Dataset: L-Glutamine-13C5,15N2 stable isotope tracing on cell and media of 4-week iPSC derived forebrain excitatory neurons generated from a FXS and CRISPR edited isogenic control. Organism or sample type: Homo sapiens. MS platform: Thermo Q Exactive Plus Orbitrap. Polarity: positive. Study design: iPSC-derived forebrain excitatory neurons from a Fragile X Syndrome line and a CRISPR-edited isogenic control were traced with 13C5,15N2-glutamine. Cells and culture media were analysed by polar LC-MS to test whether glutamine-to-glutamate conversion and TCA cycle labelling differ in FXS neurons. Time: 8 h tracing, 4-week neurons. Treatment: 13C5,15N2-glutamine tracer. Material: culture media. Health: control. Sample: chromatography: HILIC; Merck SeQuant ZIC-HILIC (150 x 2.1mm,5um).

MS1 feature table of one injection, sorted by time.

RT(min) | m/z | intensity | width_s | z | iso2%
8.50 | 119.058 | 5.2e5 | 10 | - | -
8.50 | 263.049 | 4.0e5 | 17 | - | -
8.50 | 194.085 | 3.9e5 | 78 | - | -
8.50 | 155.082 | 3.0e5 | 18 | - | -
8.50 | 264.054 | 2.4e5 | 27 | - | -
8.50 | 496.174 | 1.8e5 | 11 | - | -
8.50 | 164.093 | 1.3e5 | 14 | - | -
8.52 | 104.062 | 6.5e5 | 11 | - | -
8.52 | 130.053 | 2.4e5 | 14 | - | -
8.52 | 104.056 | 2.3e5 | 17 | - | -
8.52 | 107.047 | 1.3e5 | 13 | - | -
8.55 | 399.129 | 7.5e5 | 16 | - | -
8.55 | 136.087 | 5.9e5 | 70 | - | -
8.55 | 133.054 | 4.9e5 | 13 | - | -
8.55 | 172.080 | 4.2e5 | 23 | - | -
8.55 | 100.051 | 4.1e5 | 23 | - | -
8.55 | 405.095 | 3.5e5 | 18 | - | -
8.55 | 381.103 | 3.3e5 | 24 | - | -
8.55 | 284.033 | 2.8e5 | 24 | - | -
8.55 | 105.059 | 2.7e5 | 17 | - | -
8.57 | 184.153 | 7.6e5 | 25 | - | -
8.57 | 405.182 | 6.8e5 | 20 | - | -
8.57 | 198.053 | 3.8e5 | 21 | - | -
8.57 | 578.227 | 2.4e5 | 20 | - | -
8.57 | 105.045 | 2.0e5 | 21 | - | -
8.59 | 238.045 | 4.4e5 | 20 | - | -
8.59 | 135.042 | 3.7e5 | 20 | - | -
8.59 | 592.162 | 2.6e5 | 13 | - | -
8.59 | 135.048 | 2.6e5 | 16 | - | -
8.62 | 421.111 | 6.0e5 | 14 | - | -
8.62 | 176.055 | 4.6e5 | 21 | - | -
8.62 | 449.088 | 3.0e5 | 20 | - | -
8.62 | 179.092 | 1.9e5 | 10 | - | -
8.62 | 97.041 | 1.8e5 | 40 | - | -
8.62 | 185.294 | 1.7e5 | 13 | - | -
8.64 | 572.187 | 5.8e5 | 10 | - | -
8.64 | 582.210 | 5.2e5 | 13 | - | -
8.64 | 98.060 | 4.8e5 | 21 | - | -
8.64 | 378.124 | 3.9e5 | 20 | - | -
8.64 | 480.652 | 2.8e5 | 8 | - | -
8.64 | 286.591 | 2.7e5 | 8 | - | -
8.64 | 91.784 | 2.6e5 | 16 | - | -
8.64 | 206.103 | 1.6e5 | 17 | - | -
8.66 | 207.059 | 3.8e5 | 25 | - | -
8.69 | 428.109 | 6.5e5 | 23 | - | -
8.69 | 183.994 | 6.4e5 | 25 | - | -
8.69 | 367.158 | 6.3e5 | 16 | - | -
8.69 | 250.093 | 2.4e5 | 17 | - | -
8.69 | 115.050 | 1.1e5 | 14 | - | -
8.71 | 184.097 | 7.2e5 | 14 | - | -
8.71 | 401.140 | 1.4e5 | 8 | - | -
8.73 | 99.092 | 1.6e5 | 49 | - | -
8.76 | 400.148 | 5.1e5 | 24 | - | -
8.76 | 138.058 | 2.6e5 | 23 | - | -
8.76 | 265.080 | 1.7e5 | 13 | - | -
8.76 | 124.041 | 1.5e5 | 14 | - | -
8.76 | 139.055 | 1.2e5 | 9 | - | -
8.76 | 79.042 | 1.1e5 | 27 | - | -
8.78 | 142.061 | 9.3e4 | 30 | - | -
8.80 | 395.109 | 6.7e5 | 23 | - | -
8.80 | 336.140 | 3.7e5 | 14 | - | -
8.80 | 417.091 | 2.8e5 | 18 | - | -
8.80 | 378.069 | 2.6e5 | 14 | - | -
8.80 | 173.021 | 2.1e5 | 14 | - | -
8.83 | 241.129 | 2.7e5 | 14 | - | -
8.83 | 394.150 | 1.6e5 | 21 | - | -
8.83 | 184.097 | 1.6e5 | 10 | - | -
8.83 | 246.156 | 1.1e5 | 9 | - | -
8.83 | 94.046 | 7.5e4 | 7 | - | -
8.83 | 271.104 | 6.1e4 | 7 | - | -
8.83 | 141.051 | 5.8e4 | 27 | - | -
8.85 | 340.028 | 2.0e5 | 17 | - | -
8.85 | 358.122 | 1.8e5 | 13 | - | -
8.85 | 175.098 | 1.8e5 | 26 | - | -
8.85 | 84.056 | 1.5e5 | 29 | - | -
8.85 | 228.037 | 1.2e5 | 16 | - | -
8.85 | 170.129 | 8.9e4 | 32 | - | -
8.88 | 93.045 | 7.7e4 | 32 | - | -
8.88 | 500.246 | 7.2e4 | 10 | - | -
8.90 | 239.106 | 1.4e5 | 29 | - | -
8.90 | 191.093 | 9.0e4 | 33 | - | -
8.90 | 630.070 | 8.4e4 | 11 | - | -
8.90 | 105.063 | 8.4e4 | 19 | - | -
8.90 | 511.097 | 6.0e4 | 11 | - | -
8.92 | 148.087 | 1.9e5 | 39 | - | -
8.92 | 450.019 | 1.5e5 | 14 | - | -
8.92 | 111.075 | 1.3e5 | 34 | - | -
8.92 | 91.030 | 1.3e5 | 118 | - | -
8.92 | 312.002 | 7.6e4 | 14 | - | -
8.92 | 184.109 | 7.6e4 | 26 | - | -
8.92 | 431.073 | 7.1e4 | 11 | - | -
8.92 | 284.206 | 5.8e4 | 13 | - | -
8.92 | 236.164 | 5.8e4 | 78 | - | -
8.92 | 146.027 | 5.5e4 | 13 | - | -
8.95 | 204.087 | 3.5e5 | 20 | - | -
8.95 | 120.102 | 3.4e5 | 36 | - | -
8.95 | 237.996 | 1.9e5 | 17 | - | -
8.95 | 136.048 | 1.4e5 | 27 | - | -
8.95 | 124.042 | 1.4e5 | 33 | - | -
8.95 | 450.158 | 1.1e5 | 17 | - | -
8.95 | 165.113 | 9.6e4 | 26 | - | -
8.95 | 212.085 | 9.0e4 | 34 | - | -
8.95 | 181.109 | 8.4e4 | 26 | - | -
8.95 | 639.072 | 8.4e4 | 9 | - | -
8.95 | 140.071 | 7.3e4 | 156 | - | -
8.95 | 119.090 | 7.1e4 | 62 | - | -
8.95 | 146.118 | 5.9e4 | 21 | - | -
8.97 | 216.014 | 6.0e5 | 16 | - | -
8.97 | 423.079 | 5.7e5 | 10 | - | -
8.97 | 139.052 | 5.2e5 | 14 | - | -
8.97 | 290.020 | 2.6e5 | 14 | - | -
8.97 | 172.072 | 1.9e5 | 17 | - | -
8.97 | 405.009 | 1.4e5 | 13 | - | -
8.97 | 428.177 | 1.2e5 | 17 | - | -
8.97 | 133.080 | 1.2e5 | 26 | - | -
8.97 | 182.093 | 1.1e5 | 40 | - | -
8.97 | 422.036 | 1.0e5 | 14 | - | -
8.97 | 249.999 | 8.6e4 | 16 | - | -
8.97 | 194.033 | 7.9e4 | 11 | - | -
8.97 | 423.131 | 7.7e4 | 9 | - | -
8.97 | 97.029 | 6.8e4 | 24 | - | -
8.97 | 269.211 | 6.8e4 | 16 | - | -
8.97 | 283.122 | 5.3e4 | 26 | - | -
8.99 | 234.025 | 6.5e5 | 16 | - | -
8.99 | 187.073 | 4.4e5 | 16 | - | -
8.99 | 245.113 | 2.8e5 | 16 | - | -
8.99 | 138.055 | 2.8e5 | 23 | - | -
8.99 | 227.223 | 2.7e5 | 24 | - | -
8.99 | 445.061 | 2.2e5 | 11 | - | -
8.99 | 213.040 | 1.5e5 | 17 | - | -
8.99 | 82.066 | 1.5e5 | 22 | - | -
8.99 | 612.090 | 1.4e5 | 19 | - | -
8.99 | 192.033 | 1.2e5 | 24 | - | -
8.99 | 632.066 | 1.2e5 | 14 | - | -
8.99 | 169.063 | 1.0e5 | 20 | - | -
8.99 | 195.017 | 9.3e4 | 10 | - | -
8.99 | 275.039 | 8.7e4 | 13 | - | -
8.99 | 396.113 | 8.6e4 | 16 | - | -
8.99 | 161.082 | 8.0e4 | 21 | - | -
8.99 | 260.053 | 8.0e4 | 10 | - | -
8.99 | 206.067 | 6.7e4 | 14 | - | -
8.99 | 165.102 | 6.1e4 | 36 | - | -
9.02 | 609.086 | 6.6e5 | 17 | 1 | 28
9.02 | 112.051 | 3.4e5 | 61 | - | -
9.02 | 608.089 | 2.8e5 | 14 | - | -
9.02 | 280.169 | 1.6e5 | 26 | - | -
9.02 | 268.177 | 1.1e5 | 30 | - | -
9.02 | 97.042 | 7.6e4 | 20 | - | -
9.02 | 115.064 | 7.3e4 | 14 | - | -
9.02 | 257.153 | 7.2e4 | 11 | - | -
9.02 | 353.185 | 6.2e4 | 9 | - | -
9.02 | 178.086 | 6.0e4 | 9 | - | -
9.02 | 173.092 | 5.9e4 | 13 | - | -
9.02 | 94.046 | 5.8e4 | 33 | - | -
9.02 | 113.046 | 5.3e4 | 20 | - | -
9.04 | 631.069 | 1.6e5 | 20 | - | -
9.04 | 145.063 | 1.6e5 | 14 | - | -
9.04 | 227.125 | 1.5e5 | 11 | - | -
9.04 | 613.093 | 1.4e5 | 16 | - | -
9.04 | 239.032 | 9.7e4 | 14 | - | -
9.04 | 128.954 | 9.2e4 | 20 | - | -
9.04 | 207.091 | 8.9e4 | 13 | - | -
9.04 | 212.106 | 7.1e4 | 7 | - | -
9.04 | 139.062 | 6.5e4 | 16 | - | -
9.04 | 189.113 | 6.5e4 | 17 | - | -
9.04 | 274.092 | 6.5e4 | 13 | - | -
9.04 | 133.097 | 5.8e4 | 22 | - | -
9.04 | 150.091 | 4.4e4 | 13 | - | -
9.07 | 353.062 | 3.6e5 | 11 | - | -
9.07 | 324.059 | 2.9e5 | 16 | - | -
9.07 | 375.044 | 1.3e5 | 12 | - | -
9.07 | 615.155 | 1.2e5 | 19 | 1 | -
9.07 | 498.219 | 1.1e5 | 16 | - | -
9.07 | 191.066 | 1.1e5 | 19 | - | -
9.07 | 214.969 | 9.2e4 | 14 | - | -
9.07 | 198.124 | 8.6e4 | 30 | - | -
9.07 | 343.164 | 8.4e4 | 17 | - | -
9.07 | 177.114 | 8.0e4 | 36 | - | -
9.07 | 232.101 | 5.6e4 | 16 | - | -
9.07 | 289.062 | 5.0e4 | 11 | - | -
9.09 | 365.105 | 1.9e5 | 27 | - | -
9.09 | 205.023 | 7.5e4 | 16 | - | -
9.09 | 244.098 | 7.0e4 | 16 | - | -
9.09 | 172.170 | 6.4e4 | 36 | - | -
9.09 | 262.103 | 6.2e4 | 13 | - | -
9.09 | 400.244 | 6.0e4 | 14 | - | -
9.09 | 124.044 | 5.7e4 | 17 | - | -
9.09 | 483.183 | 5.1e4 | 14 | - | -
9.09 | 183.113 | 4.4e4 | 14 | - | -
9.11 | 146.165 | 5.5e5 | 9 | - | -
9.11 | 234.077 | 2.3e5 | 33 | - | -
9.11 | 89.108 | 1.6e5 | 27 | - | -
9.11 | 330.073 | 1.5e5 | 26 | - | -
9.11 | 250.051 | 1.4e5 | 26 | - | -
9.11 | 112.112 | 1.2e5 | 13 | - | -
9.11 | 241.986 | 1.0e5 | 9 | - | -
9.11 | 204.134 | 9.1e4 | 7 | - | -
9.11 | 453.343 | 5.6e4 | 37 | - | -
9.14 | 185.990 | 2.8e5 | 13 | - | -
9.14 | 115.089 | 1.9e5 | 20 | - | -
9.14 | 325.092 | 1.4e5 | 10 | - | -
9.14 | 279.686 | 1.3e5 | 17 | - | -
9.14 | 157.074 | 8.5e4 | 27 | - | -
9.14 | 167.107 | 5.4e4 | 12 | - | -
9.14 | 174.113 | 5.1e4 | 12 | - | -
9.16 | 231.098 | 4.2e5 | 19 | - | -
9.16 | 327.009 | 1.9e5 | 13 | - | -
9.16 | 159.149 | 1.3e5 | 20 | - | -
9.16 | 364.994 | 1.0e5 | 9 | - | -
9.16 | 347.074 | 9.0e4 | 16 | - | -
9.16 | 246.049 | 8.4e4 | 10 | - | -
9.16 | 170.012 | 6.4e4 | 12 | - | -
9.16 | 179.982 | 6.4e4 | 17 | - | -
9.16 | 201.964 | 5.3e4 | 14 | - | -
9.16 | 402.991 | 4.7e4 | 7 | - | -
9.19 | 277.139 | 4.5e5 | 19 | 1 | -
9.19 | 145.134 | 3.4e5 | 20 | - | -
9.19 | 220.004 | 2.2e5 | 14 | - | -
9.19 | 343.012 | 2.0e5 | 12 | - | -
9.19 | 120.966 | 1.3e5 | 26 | - | -
9.19 | 241.031 | 8.1e4 | 9 | - | -
9.19 | 466.021 | 7.9e4 | 13 | - | -
9.19 | 283.967 | 6.0e4 | 19 | - | -
9.19 | 161.993 | 5.4e4 | 20 | - | -
9.21 | 205.035 | 2.2e5 | 17 | - | -
9.21 | 349.054 | 1.8e5 | 16 | - | -
9.21 | 155.107 | 6.7e4 | 39 | - | -
9.21 | 167.154 | 5.5e4 | 32 | - | -
9.21 | 200.128 | 5.1e4 | 16 | - | -
9.21 | 309.227 | 5.1e4 | 16 | - | -
9.21 | 286.958 | 4.5e4 | 23 | - | -
9.23 | 305.027 | 4.8e5 | 14 | - | -
9.23 | 321.952 | 9.8e4 | 10 | - | -
9.23 | 565.083 | 7.8e4 | 9 | - | -
9.23 | 142.032 | 5.9e4 | 7 | - | -
9.23 | 132.056 | 5.6e4 | 89 | - | -
9.23 | 83.050 | 5.0e4 | 22 | - | -
9.23 | 201.160 | 4.5e4 | 30 | - | -
9.23 | 239.128 | 4.2e4 | 13 | - | -
9.26 | 424.064 | 2.7e5 | 13 | - | -
9.26 | 137.046 | 1.5e5 | 19 | - | -
9.26 | 446.046 | 1.2e5 | 13 | - | -
9.26 | 444.961 | 1.1e5 | 12 | - | -
9.26 | 149.060 | 9.4e4 | 39 | - | -
9.26 | 457.926 | 8.1e4 | 20 | - | -
9.26 | 589.029 | 7.5e4 | 10 | - | -
9.26 | 472.115 | 5.8e4 | 14 | - | -
9.26 | 363.135 | 5.7e4 | 14 | - | -
9.26 | 186.113 | 4.7e4 | 33 | - | -
9.26 | 365.207 | 4.6e4 | 22 | - | -
9.28 | 422.978 | 2.2e5 | 13 | - | -
9.28 | 299.970 | 1.9e5 | 13 | - | -
9.28 | 545.987 | 1.4e5 | 10 | - | -
9.28 | 474.123 | 1.3e5 | 9 | - | -
9.28 | 401.918 | 1.2e5 | 13 | - | -
9.28 | 400.976 | 6.8e4 | 14 | - | -
9.28 | 161.082 | 5.2e4 | 12 | - | -
9.28 | 301.147 | 5.1e4 | 27 | - | -
9.28 | 153.084 | 4.5e4 | 13 | - | -
9.31 | 469.106 | 4.0e5 | 13 | 1 | -
9.31 | 140.126 | 6.2e4 | 47 | - | -
9.31 | 84.064 | 5.2e4 | 20 | - | -
9.31 | 143.024 | 4.6e4 | 6 | - | -
9.31 | 126.077 | 4.1e4 | 16 | - | -
9.33 | 144.982 | 7.3e5 | 23 | - | -
9.33 | 567.968 | 6.0e4 | 7 | - | -
9.33 | 126.128 | 5.3e4 | 19 | - | -
9.33 | 191.180 | 4.4e4 | 17 | - | -
9.33 | 166.123 | 4.1e4 | 19 | - | -
9.33 | 195.138 | 3.6e4 | 14 | - | -
9.35 | 379.936 | 3.3e5 | 14 | - | -
9.35 | 502.945 | 2.4e5 | 13 | - | -
9.35 | 268.103 | 2.3e5 | 17 | - | -
9.35 | 524.927 | 1.1e5 | 12 | - | -
9.35 | 151.071 | 6.4e4 | 16 | - | -
9.35 | 200.237 | 4.7e4 | 14 | - | -
9.38 | 459.903 | 5.1e5 | 12 | - | -
9.38 | 293.098 | 8.8e4 | 36 | - | -
9.38 | 402.056 | 8.0e4 | 16 | - | -
9.38 | 439.903 | 6.5e4 | 13 | - | -
9.38 | 136.112 | 5.0e4 | 59 | - | -
9.38 | 89.060 | 3.6e4 | 10 | - | -
9.40 | 146.980 | 3.4e5 | 65 | - | -
9.40 | 481.885 | 2.2e5 | 14 | - | -
9.40 | 179.049 | 8.1e4 | 59 | - | -
9.40 | 198.128 | 6.3e4 | 22 | - | -
9.40 | 503.866 | 4.9e4 | 9 | - | -
9.40 | 137.107 | 4.6e4 | 19 | - | -
9.40 | 101.035 | 4.1e4 | 12 | - | -
9.40 | 75.064 | 3.9e4 | 9 | - | -
9.43 | 416.860 | 6.2e5 | 16 | - | -
9.43 | 288.084 | 8.6e4 | 9 | - | -
9.43 | 519.870 | 8.5e4 | 12 | - | -
9.43 | 188.129 | 5.5e4 | 19 | - | -
9.43 | 284.207 | 5.2e4 | 40 | - | -
9.43 | 223.169 | 4.6e4 | 20 | - | -
9.43 | 105.070 | 3.1e4 | 9 | - | -
9.45 | 263.124 | 4.8e5 | 17 | 1 | -
9.45 | 438.842 | 3.5e5 | 17 | - | -
9.45 | 98.985 | 2.0e5 | 19 | - | -
9.45 | 140.011 | 1.5e5 | 16 | - | -
9.45 | 338.076 | 9.1e4 | 23 | - | -
9.45 | 145.050 | 7.5e4 | 14 | - | -
9.45 | 599.836 | 6.7e4 | 12 | - | -
9.47 | 243.026 | 2.2e5 | 19 | - | -
9.47 | 335.074 | 2.0e5 | 17 | - | -
9.47 | 461.919 | 1.0e5 | 19 | - | -
9.47 | 238.180 | 4.5e4 | 17 | - | -
9.50 | 283.019 | 1.5e5 | 16 | - | -
9.50 | 396.861 | 9.3e4 | 17 | - | -
9.50 | 433.887 | 9.2e4 | 14 | - | -
9.50 | 476.827 | 5.2e4 | 14 | - | -
9.52 | 336.894 | 3.6e5 | 22 | - | -
9.52 | 460.824 | 9.3e4 | 19 | - | -
9.52 | 290.146 | 6.4e4 | 12 | - | -
9.52 | 133.105 | 5.8e4 | 63 | - | -
9.52 | 498.809 | 5.8e4 | 17 | - | -
9.52 | 256.928 | 5.6e4 | 22 | - | -
9.55 | 144.982 | 7.0e5 | 156 | - | -
9.55 | 209.059 | 5.5e5 | 22 | 1 | -
9.55 | 276.155 | 2.2e5 | 16 | - | -
9.55 | 357.934 | 1.6e5 | 48 | - | -
9.55 | 109.029 | 7.9e4 | 20 | - | -
9.55 | 123.081 | 6.1e4 | 23 | - | -
9.55 | 318.130 | 5.4e4 | 12 | - | -
9.55 | 341.054 | 5.0e4 | 9 | - | -
9.55 | 237.164 | 4.9e4 | 13 | - | -
9.55 | 232.170 | 4.7e4 | 24 | - | -
9.55 | 167.118 | 4.1e4 | 17 | - | -
9.57 | 172.144 | 4.4e5 | 19 | - | -
9.57 | 319.072 | 3.6e5 | 16 | - | -
9.57 | 245.057 | 1.7e5 | 10 | - | -
9.57 | 131.082 | 1.6e5 | 23 | - | -
9.57 | 155.118 | 1.5e5 | 26 | - | -
9.57 | 358.876 | 1.4e5 | 26 | - | -
9.57 | 267.065 | 6.9e4 | 13 | - | -
9.57 | 306.005 | 5.6e4 | 9 | - | -
9.57 | 149.096 | 4.2e4 | 14 | - | -
9.57 | 224.072 | 4.1e4 | 9 | - | -
9.57 | 182.081 | 4.1e4 | 9 | - | -
9.59 | 389.132 | 1.2e5 | 20 | - | -
9.59 | 320.021 | 9.8e4 | 17 | - | -
9.59 | 134.027 | 9.8e4 | 13 | - | -
9.59 | 373.911 | 8.4e4 | 42 | - | -
9.59 | 286.238 | 6.2e4 | 45 | - | -
9.59 | 286.310 | 5.9e4 | 59 | - | -
9.59 | 456.840 | 4.7e4 | 19 | - | -
9.59 | 304.162 | 3.9e4 | 13 | - | -
9.59 | 135.092 | 3.1e4 | 13 | - | -
9.62 | 447.068 | 3.1e5 | 13 | - | -
9.62 | 104.112 | 1.4e5 | 17 | - | -
9.62 | 448.065 | 9.3e4 | 13 | - | -
9.62 | 569.219 | 9.0e4 | 14 | - | -
9.62 | 240.925 | 5.2e4 | 14 | - | -
9.62 | 436.866 | 4.9e4 | 13 | - | -
9.64 | 324.059 | 2.5e5 | 14 | - | -
9.64 | 273.037 | 1.5e5 | 14 | - | -
9.64 | 313.029 | 1.2e5 | 13 | - | -
9.64 | 262.140 | 6.7e4 | 23 | - | -
9.64 | 278.994 | 5.9e4 | 13 | - | -
9.64 | 418.842 | 5.1e4 | 14 | - | -
9.64 | 310.086 | 4.8e4 | 17 | - | -
9.67 | 219.005 | 2.9e5 | 14 | - | -
9.67 | 414.884 | 1.4e5 | 26 | - | -
9.67 | 237.016 | 1.3e5 | 19 | - | -
9.67 | 132.115 | 1.0e5 | 14 | - | -
9.67 | 97.029 | 7.9e4 | 23 | - | -
9.67 | 181.097 | 6.9e4 | 53 | - | -
9.67 | 325.056 | 5.6e4 | 10 | - | -
9.67 | 115.089 | 5.5e4 | 22 | - | -
9.67 | 284.961 | 5.4e4 | 23 | - | -
9.67 | 188.092 | 4.2e4 | 13 | - | -
9.69 | 303.047 | 1.9e5 | 17 | - | -
9.69 | 243.074 | 1.1e5 | 14 | - | -
9.69 | 140.053 | 7.8e4 | 17 | - | -
9.69 | 258.663 | 6.0e4 | 12 | - | -
9.69 | 128.144 | 5.8e4 | 17 | - | -
9.69 | 177.113 | 5.1e4 | 14 | - | -
9.69 | 280.162 | 5.0e4 | 53 | - | -
9.71 | 104.110 | 3.3e5 | 17 | - | -
9.71 | 105.104 | 2.3e5 | 17 | - | -
9.71 | 104.115 | 1.4e5 | 19 | - | -
9.71 | 336.105 | 1.1e5 | 12 | - | -
9.71 | 104.096 | 1.1e5 | 10 | - | -
9.71 | 149.060 | 1.0e5 | 29 | - | -
9.71 | 104.117 | 8.1e4 | 17 | - | -
9.71 | 104.119 | 6.7e4 | 7 | - | -
9.71 | 168.102 | 5.2e4 | 53 | - | -
9.71 | 97.085 | 4.7e4 | 37 | - | -
9.74 | 562.155 | 1.8e5 | 16 | - | -
9.74 | 111.044 | 5.9e4 | 7 | - | -
9.74 | 216.123 | 5.8e4 | 29 | - | -
9.74 | 115.070 | 5.0e4 | 14 | - | -
9.74 | 172.112 | 5.0e4 | 35 | - | -
9.74 | 105.074 | 4.6e4 | 20 | - | -
9.76 | 461.188 | 1.2e5 | 17 | - | -
9.76 | 104.099 | 8.5e4 | 19 | - | -
9.76 | 408.013 | 6.0e4 | 14 | - | -
9.76 | 159.100 | 4.8e4 | 13 | - | -
9.76 | 118.061 | 3.7e4 | 14 | - | -
